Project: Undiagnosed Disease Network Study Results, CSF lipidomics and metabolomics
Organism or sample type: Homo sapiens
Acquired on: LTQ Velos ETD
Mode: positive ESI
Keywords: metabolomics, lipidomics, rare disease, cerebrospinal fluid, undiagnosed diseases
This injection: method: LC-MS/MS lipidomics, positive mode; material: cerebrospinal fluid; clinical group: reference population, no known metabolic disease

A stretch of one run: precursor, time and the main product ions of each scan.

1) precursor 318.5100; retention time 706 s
301.2162 100
300.2860 44
283.2774 28
274.2463 37
260.0451 14
258.9646 10
258.1152 24
243.1797 20
241.9081 15
240.2592 11
213.9311 11
189.1733 10
169.0891 24
143.1730 25
137.1602 10
127.1369 68
101.0417 15
99.1268 51
79.0014 18

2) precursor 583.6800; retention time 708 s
566.3636 48
565.3752 90
551.3643 16
548.2509 18
547.1953 20
540.1035 14
538.7079 15
527.2291 12
526.1115 25
525.3339 100
524.2839 34
523.2232 69
509.1611 21
499.2512 34
498.0669 34
494.9211 12
493.3948 15
485.0355 11
483.0176 13
471.4493 10
463.2839 9
462.4921 12
453.2110 33
443.3205 9
413.2792 18
411.3379 13
397.3349 12
383.3026 9
371.0977 12
341.2069 10
323.0907 15
309.0342 16
265.0778 11
253.3101 11
225.0077 11
219.1248 47

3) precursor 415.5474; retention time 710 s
115.0526 100

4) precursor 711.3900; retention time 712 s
711.3837 14
693.3427 4
669.0961 2
653.3278 100
651.4131 3
505.2357 3

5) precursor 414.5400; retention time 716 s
302.1267 4
301.1726 3
115.0456 100
114.0621 4

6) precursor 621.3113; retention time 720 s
621.3152 54
566.0812 28
565.3364 100
564.7194 8
510.1835 14
509.2626 77
453.3167 9
434.4012 5
433.4010 29
432.7795 2
377.6530 4
335.8304 30
335.0158 3
279.7242 10
273.1445 4
271.8518 20
243.2299 3
241.8322 9
215.8114 4

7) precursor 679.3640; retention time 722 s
662.6035 100
661.6107 71
641.0478 42
633.8769 18
621.2838 21
619.6123 47
605.3997 10
593.9263 32
584.2766 11
568.9221 22
533.3833 49
521.4478 7
489.0294 7
367.4456 20
365.1414 11
349.2822 31
345.0842 12
311.1957 29
291.1957 9
289.0920 9
151.0947 5

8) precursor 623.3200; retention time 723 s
623.3173 100
567.2536 1
566.2531 1
511.1902 1
510.1889 1
435.1604 12
434.1582 18
433.1544 9
379.0976 1
378.0953 2
377.0919 2
352.1792 1
322.0324 1
321.0292 1
296.1129 1
295.1096 1
280.1183 1
279.1155 1
247.0021 1
244.9978 2
240.0508 1
239.0467 1
223.0525 1
189.1645 1
148.1206 2
147.1172 2

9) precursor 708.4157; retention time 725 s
697.4018 11
691.6119 55
690.3619 37
689.3837 25
678.4260 8
673.5515 8
672.0162 7
650.9860 6
650.2676 38
648.5853 23
647.8367 37
639.9500 8
637.2496 10
634.2573 15
623.0785 10
622.3155 48
621.2952 100
620.2254 13
602.1793 21
597.1401 10
590.0249 6
588.6448 10
538.3513 6
478.3705 7
461.3340 6
436.0114 8
420.1631 10
409.7529 14
392.2256 7
376.4018 6
357.9813 6
338.2782 9
325.2505 8
309.2318 8
303.0007 9
227.1447 7

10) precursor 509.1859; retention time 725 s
460.1196 4
453.1016 100
397.0415 5
279.1176 9
223.0251 13

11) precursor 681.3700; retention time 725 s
664.3398 4
663.2758 10
644.6015 2
639.3713 5
625.3444 3
623.5404 2
622.2851 100
621.2584 34
599.3687 3
583.4366 2
569.3245 3
566.6566 2
563.2633 3
469.4608 3
467.3911 2
459.8669 4
407.3062 3
325.3583 2
267.1181 3

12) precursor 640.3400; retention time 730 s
624.3379 2
623.4301 100
622.6033 9
605.2885 2
584.3062 7
583.2200 3
582.2433 2
579.7907 3
566.1290 2
555.2197 3
529.2631 2
434.1376 3
385.4299 2
371.2516 2
341.2991 4

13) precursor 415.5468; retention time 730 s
397.1650 2
115.0047 100

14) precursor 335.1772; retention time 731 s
317.3068 13
305.1969 3
299.2507 2
289.2926 3
281.2090 6
279.1166 100
277.2195 10
275.2359 2
271.1563 36
249.0992 3
243.1880 44
231.2417 3
223.0607 22
215.1763 8
213.1551 7
205.0846 4
197.2109 2
193.1146 3
159.1830 3
122.9493 2

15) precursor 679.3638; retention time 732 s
662.6055 100
661.5010 59
660.5485 45
659.2057 11
619.0355 39
588.5928 12
578.3907 18
567.3575 23
546.8256 9
377.0705 6
365.0793 14
362.6951 6
331.3820 11
328.2435 6
307.1869 5
302.2542 6
291.0659 16
288.9406 7
271.1740 4
221.0185 12
219.2734 20

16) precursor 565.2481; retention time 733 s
509.2115 100
453.1023 6
335.1680 17
279.1058 6
271.1890 12
241.1773 4
215.1839 5

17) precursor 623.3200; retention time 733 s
623.3170 100
567.2550 1
511.1904 5
510.1900 2
509.1812 1
455.1292 1
454.1290 1
435.1602 11
434.1583 11
433.1543 3
393.7316 1
379.0979 2
378.0942 1
377.0884 1
337.1843 1
336.1823 1
335.1759 1
296.1113 1
280.1183 2
279.1143 2
273.2139 2
272.2099 3
271.2062 2
247.0045 1
244.9978 1
224.0547 1
223.0515 2
216.1463 2
215.1432 1
160.0840 1
159.0804 1
148.1203 1
147.1171 1

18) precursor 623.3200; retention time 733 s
567.2524 100
566.2936 26
511.1971 28
510.2190 13
455.1521 2
435.2348 3
434.1326 3
337.1583 7
336.1909 9
335.1271 6
280.1532 2
273.1663 5
272.1975 7
271.1732 5
243.1921 3
242.1655 4
241.1214 4

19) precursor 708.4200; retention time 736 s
691.6214 100
690.5941 100
689.6602 38
681.8236 28
673.4949 18
672.4531 40
666.1384 12
665.1841 12
664.2806 14
663.5291 14
651.2631 37
650.3840 44
649.3523 42
648.3173 47
647.3516 18
645.3000 21
632.5204 26
626.4227 15
624.2322 44
623.3226 83
622.4547 38
621.3757 29
618.5735 14
614.4792 15
610.2361 25
609.0485 12
588.3763 12
578.6318 13
571.7894 19
570.3425 16
546.9695 15
535.4233 14
473.0016 12
407.3305 12
367.2402 12
366.3575 14

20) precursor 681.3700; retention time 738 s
673.6287 22
673.0035 60
664.6536 27
663.5116 69
662.3729 12
649.5117 13
645.4296 16
642.4091 15
637.1594 26
625.3320 12
624.2671 9
623.2850 51
622.4221 36
621.3141 100
607.5683 18
599.4663 16
598.3344 11
597.1628 12
596.2930 36
595.4883 10
593.2531 26
591.7175 16
581.3085 13
567.1003 16
565.3270 10
561.2858 10
551.2529 14
537.2674 9
523.1438 16
501.6636 29
500.5146 27
385.3953 10
355.7732 9
303.2253 9
262.2551 18
245.1245 12

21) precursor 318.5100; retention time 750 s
301.1202 100
300.2682 21
286.2367 5
283.2621 12
276.0912 4
274.7715 6
272.1731 5
261.1064 6
260.1210 10
259.1239 11
243.1658 15
234.2191 6
230.1471 3
215.0934 5
189.2310 6
159.1921 6
157.0964 34
155.1944 4
143.1084 7
137.1702 4
115.0880 4
112.1474 7
111.1387 33
109.0821 6
105.1412 5
101.1315 9
99.1128 15
83.0316 3
69.0886 3

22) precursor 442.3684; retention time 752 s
433.8907 7
425.3635 52
424.4045 100
410.4126 5
407.2137 10
406.3506 14
400.4369 6
399.2624 13
398.3446 7
385.0415 18
384.1135 7
383.0897 21
382.1900 35
369.1575 54
367.9984 7
366.3565 4
358.1496 9
357.1357 28
354.2817 8
353.0385 5
327.0641 4
322.3862 6
316.2167 6
315.2461 4
313.1938 25
312.3062 6
311.3282 4
283.0664 9
255.1136 4
253.3094 4
237.1303 4
223.1825 4
219.2177 4
196.8713 4
141.1862 8
122.1243 4

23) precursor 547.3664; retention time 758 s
538.6395 13
531.0220 5
530.2855 100
529.2686 85
513.2912 8
511.3764 13
510.7283 6
504.9024 6
503.4961 8
502.1718 8
491.4756 6
489.2563 37
487.1273 36
473.1609 12
467.3085 4
465.1395 7
462.2274 11
459.3081 13
453.1833 7
447.2495 6
445.2573 5
429.0485 6
427.0883 6
417.4200 6
413.3127 7
395.2415 5
370.8313 16
362.1884 6
357.1931 8
339.2285 5
305.2527 7
281.2927 5
267.1763 6
237.2260 7
219.2298 5
189.1960 5

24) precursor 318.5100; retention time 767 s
301.1545 100
300.1274 16
291.0932 2
283.1133 11
277.1828 9
274.1938 6
273.3160 5
267.2591 3
262.9439 6
261.0265 8
260.0930 6
259.0987 7
258.1609 4
254.7321 4
243.0624 10
241.2735 3
238.8850 3
234.1642 3
233.0883 4
223.1499 3
203.0713 7
185.1440 3
182.9056 2
175.1734 3
169.0847 18
167.1100 4
164.7924 6
157.0729 35
153.1228 5
139.1831 3
138.1645 2
124.9779 5
123.0454 2
111.1014 19
99.1260 18
97.0960 19

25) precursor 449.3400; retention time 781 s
449.3353 100
432.2348 10
431.3008 96
417.4084 5
413.3474 13
408.1081 6
405.2350 9
403.4330 5
392.0908 8
391.1031 37
390.1918 10
389.1295 32
387.3222 6
367.2687 5
365.0518 11
364.2831 5
361.1626 11
345.1252 5
337.2981 5
329.2471 5
319.1507 5
309.2270 11
307.3561 10
306.2904 5
291.2095 20
290.2049 18
289.1298 10
288.0424 5
279.1554 5
249.2679 5
165.0750 6
147.1440 4
143.1902 7
142.1741 9
141.1425 13
85.0738 8

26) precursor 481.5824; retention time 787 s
182.1119 3
181.1084 100
163.0757 3
121.0871 78
120.0810 10

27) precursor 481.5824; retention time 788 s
464.3411 2
463.5099 6
423.3466 2
420.6571 8
182.0397 3
181.0861 100
121.0786 26
120.0764 5

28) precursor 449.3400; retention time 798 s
434.1382 52
176.9550 48
164.1516 87
163.1488 100

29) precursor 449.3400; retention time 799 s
441.1119 9
432.2848 28
431.3221 100
430.6501 6
421.4934 6
417.3344 11
413.2341 17
408.7120 6
407.1781 8
406.3458 7
405.1868 9
403.1635 9
391.1632 16
390.3968 31
389.2146 31
388.2892 7
387.1075 7
365.1741 6
364.3165 8
361.1235 8
335.2697 6
319.2425 9
309.2523 7
308.1770 10
307.2838 7
306.2807 6
293.2692 6
291.1842 28
290.1664 21
289.2672 12
255.2497 5
223.1984 7
163.1407 7
142.1765 27
141.1420 26
99.0836 12

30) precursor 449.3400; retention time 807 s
420.2788 2
408.8023 2
393.0348 2
344.1625 2
337.2027 3
268.2689 3
236.0809 2
199.2568 2
193.9728 2
149.1282 4
148.1276 46
147.1241 100

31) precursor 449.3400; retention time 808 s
440.3388 8
432.3336 24
431.1901 100
427.9885 6
415.8120 32
413.1201 14
407.3437 5
405.1933 6
403.1802 9
393.0219 6
392.1175 6
391.2395 24
390.4720 31
389.3992 65
387.4548 33
375.3455 9
364.9757 14
361.0913 11
349.0453 5
347.3148 6
335.1113 5
329.2313 5
319.3075 11
309.2546 7
308.2019 11
307.2297 8
305.1512 5
291.2125 29
290.2242 21
289.1684 16
221.0907 5
219.2483 6
149.1238 15
148.1780 47
147.0784 87
141.1674 14

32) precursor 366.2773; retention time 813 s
348.1917 4
229.2137 13
211.1703 30
120.9959 100
89.0550 5

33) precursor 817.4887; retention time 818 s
799.5603 3
575.4754 6
557.4458 28
547.1978 3
535.4926 28
282.9865 100
264.9495 3

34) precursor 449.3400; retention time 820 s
432.2529 19
431.3123 100
421.4440 7
417.6566 17
416.6876 30
414.2348 8
413.2438 16
408.2785 7
405.1169 6
404.3698 4
393.1264 7
391.3236 21
389.8044 10
388.9835 23
387.9628 9
386.8424 9
375.1064 7
373.4468 7
367.3853 6
365.0666 8
361.0623 7
358.6670 4
347.3836 4
337.2339 6
319.1499 6
309.2645 15
308.2730 5
307.2772 7
291.1664 18
290.2159 15
289.2314 7
269.2847 4
251.1273 5
239.2448 6
142.0775 21
99.1338 8

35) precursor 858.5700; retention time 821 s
841.2781 100
840.1879 56
825.4845 26
823.4952 22
822.5025 44
816.1798 31
815.1340 29
814.1594 44
800.1252 59
798.8746 87
797.6175 23
795.1417 22
786.0500 24
783.2888 29
781.3113 21
774.0339 65
773.1970 87
771.3945 19
755.1243 22
743.0213 32
740.4849 20
732.7238 23
721.7262 31
699.1874 23
696.8558 32
661.8607 35
629.0931 19
621.5342 21
601.6031 19
598.4055 50
575.3831 25
570.2242 28
521.1563 34
497.1251 21
336.3780 26
304.9847 25

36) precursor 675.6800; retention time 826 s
644.6450 4
607.2734 4
492.9774 3
389.6726 3
338.3423 67
321.3150 19
303.3038 13
242.2062 3
186.0782 10
185.0772 31
184.0736 100
174.8469 3
111.1175 5
97.1004 4

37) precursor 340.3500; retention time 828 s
340.3546 100
323.3178 76
322.3144 83
321.6611 6
305.3017 40
304.3066 44
284.2961 2
283.3284 3
270.2048 2
269.2477 3
256.3010 2
255.2162 4
241.2994 4
227.2194 4
226.2481 3
213.2505 3
212.2665 2
199.1775 3
198.2077 2
192.1419 2
185.1490 2
184.2147 2
171.2231 2
170.2094 2
164.1438 2
156.1254 2
150.1955 3
149.1350 2
142.0905 2
139.1250 2
127.9947 3
125.1514 2
114.1425 2
111.1158 2
97.1143 3
83.1069 2

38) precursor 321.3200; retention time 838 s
304.0153 5
303.2266 100
285.0253 2
279.1684 3
277.1804 3
263.1573 2
261.0710 4
247.2062 2
239.1169 2
221.1621 3
207.2129 4
205.2579 3
195.1526 7
193.1772 3
191.1891 2
177.1425 3
165.1627 3
163.2050 3
149.0834 5
139.1659 2
137.1438 3
135.1334 4
125.1301 4
123.0891 8
121.1383 3
111.0952 7
109.1143 4
97.0919 6
95.0711 7
89.0731 2
81.0832 4

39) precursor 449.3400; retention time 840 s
432.2047 50
432.1539 69
345.1912 68
291.1289 59
266.1536 65
174.9116 56
164.9207 83
163.0752 54
156.9205 54
150.0265 84
149.0244 89
128.9529 70
123.0996 59
109.1014 100

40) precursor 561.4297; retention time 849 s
561.4281 100
544.4138 18
543.5099 45
542.8621 39
526.2906 11
525.2286 14
520.9254 7
519.2228 6
518.2410 7
517.1705 5
504.1489 6
503.3354 59
502.2683 7
501.2024 27
499.0705 4
487.2612 4
485.2863 4
477.0644 11
467.2461 5
462.9948 4
457.2864 4
455.3153 4
445.3022 5
443.2926 7
433.3322 6
432.4661 5
431.4086 8
429.3184 5
428.6761 4
419.3383 8
413.3224 6
403.3543 6
361.2973 5
339.0885 4
273.1804 4
195.0865 5
